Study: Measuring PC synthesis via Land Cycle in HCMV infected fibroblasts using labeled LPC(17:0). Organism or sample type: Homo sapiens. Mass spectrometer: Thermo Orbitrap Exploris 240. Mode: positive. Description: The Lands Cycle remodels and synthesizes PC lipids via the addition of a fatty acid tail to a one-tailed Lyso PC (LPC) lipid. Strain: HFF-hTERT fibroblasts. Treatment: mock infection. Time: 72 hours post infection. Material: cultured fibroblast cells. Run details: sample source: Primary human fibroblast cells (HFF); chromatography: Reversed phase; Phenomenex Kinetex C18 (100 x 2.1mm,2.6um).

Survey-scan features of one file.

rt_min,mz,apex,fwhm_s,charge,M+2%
12.81,906.8830,5.3e4,6,-,-
12.82,892.8313,8.1e5,8,1,-
12.82,897.7874,1.4e5,6,-,-
12.82,282.2790,5.3e4,38,-,-
12.84,772.6957,6.8e5,5,1,14
12.84,976.9257,4.7e5,7,1,22
12.84,856.7892,4.4e5,5,1,23
12.84,777.6511,3.2e5,5,1,-
12.84,793.6250,1.0e5,4,1,-
12.84,969.8662,6.2e4,16,-,-
12.84,799.7064,5.3e4,3,-,-
12.85,842.7746,6.4e4,3,1,-
12.85,1042.8572,6.2e4,4,1,-
12.86,689.6203,1.6e5,6,1,-
12.86,1346.1504,1.5e5,25,-,-
12.86,946.9145,1.1e5,7,1,-
12.86,867.7764,6.4e4,6,1,-
12.88,862.8209,1.4e5,6,1,-
12.88,980.2773,8.1e4,3,2,-
12.88,1945.5214,7.1e4,3,-,-
12.89,918.8470,2.9e5,9,1,-
12.89,792.7584,1.2e5,6,1,-
12.91,1002.9415,1.7e5,7,1,-
12.91,743.6098,1.6e5,6,1,-
12.91,764.7274,1.1e5,6,1,-
12.91,923.8022,7.5e4,7,-,-
12.92,677.6201,1.3e5,4,1,-
12.92,1006.8784,5.5e4,7,-,-
12.93,1345.1466,2.0e5,21,-,-
12.95,956.8629,6.3e5,9,1,-
12.95,922.8782,3.8e5,6,1,24
12.95,1040.9568,2.7e5,9,1,34
12.95,901.7607,2.7e5,4,1,-
12.95,936.8945,2.3e5,6,-,-
12.95,961.8184,1.2e5,8,1,-
12.95,579.5344,8.0e4,5,-,-
12.95,1429.2396,7.3e4,22,-,-
12.95,1350.1019,6.6e4,21,1,62
12.96,950.9101,6.4e5,5,1,18
12.96,803.6665,8.2e4,3,-,-
12.97,798.7114,1.6e5,5,1,-
12.97,882.8058,1.1e5,4,1,-
12.97,1028.9565,5.3e4,21,-,-
12.99,1347.1591,1.6e5,16,-,-
12.99,1430.2432,6.5e4,20,1,76
12.99,1349.1686,5.4e4,17,-,-
13.00,209.1172,5.5e5,24,-,-
13.00,715.6359,2.7e5,5,1,-
13.00,794.7740,1.8e5,5,1,-
13.00,710.6805,1.7e5,4,1,-
13.03,976.9255,4.7e5,6,1,21
13.03,948.8944,3.1e5,6,1,-
13.03,927.7760,2.0e5,6,1,-
13.04,369.3515,7.8e5,6,1,-
13.04,769.6250,3.6e5,5,1,-
13.04,818.7739,3.1e5,5,1,19
13.04,790.7427,2.7e5,5,1,19
13.04,775.7063,1.5e5,4,1,-
13.04,429.1455,9.0e4,175,-,-
13.04,1066.9729,8.0e4,10,1,-
13.04,830.7740,6.9e4,5,1,-
13.06,1348.1655,1.2e5,14,-,-
13.06,1017.7863,1.0e5,3,2,-
13.10,736.6962,7.7e4,6,1,-
13.10,741.6516,7.3e4,5,1,-
13.11,1016.9568,6.9e5,7,1,22
13.11,937.8180,2.4e5,7,1,28
13.11,1002.9409,1.2e5,7,-,-
13.11,975.9135,7.2e4,12,-,-
13.11,820.7900,6.1e4,5,1,-
13.12,953.7919,6.4e4,6,1,-
13.14,968.8418,2.6e5,6,1,-
13.14,922.9144,2.1e5,4,1,-
13.14,838.8212,1.8e5,5,1,-
13.14,843.7764,1.4e5,4,1,-
13.14,1052.9357,1.3e5,7,1,32
13.14,565.5555,5.3e4,3,-,-
13.15,858.8050,3.8e5,6,1,26
13.15,779.6668,3.2e5,6,1,24
13.15,894.8471,1.4e5,9,1,-
13.15,795.6409,7.2e4,4,1,-
13.15,979.9446,6.0e4,5,-,-
13.15,973.7973,5.8e4,4,-,-
13.17,774.7114,6.5e5,6,1,15
13.17,848.8781,7.7e4,4,1,-
13.17,747.7583,7.6e4,3,-,-
13.17,868.8102,7.6e4,3,-,-
13.18,782.7741,3.5e5,4,1,-
13.19,703.6359,6.7e5,4,1,15
13.19,698.6805,1.8e5,5,-,-
13.19,999.8126,1.1e5,6,1,-
13.19,719.6098,6.7e4,3,-,-
13.21,994.8573,5.3e5,5,1,27
13.21,1078.9519,2.4e5,5,1,39
13.21,1042.9725,2.4e5,10,1,29
13.21,864.8365,1.8e5,5,1,-
13.21,948.9305,1.4e5,6,1,-
13.21,920.8628,1.3e5,9,1,-
13.21,869.7919,9.1e4,6,1,-
13.21,1004.9565,8.7e4,7,-,-
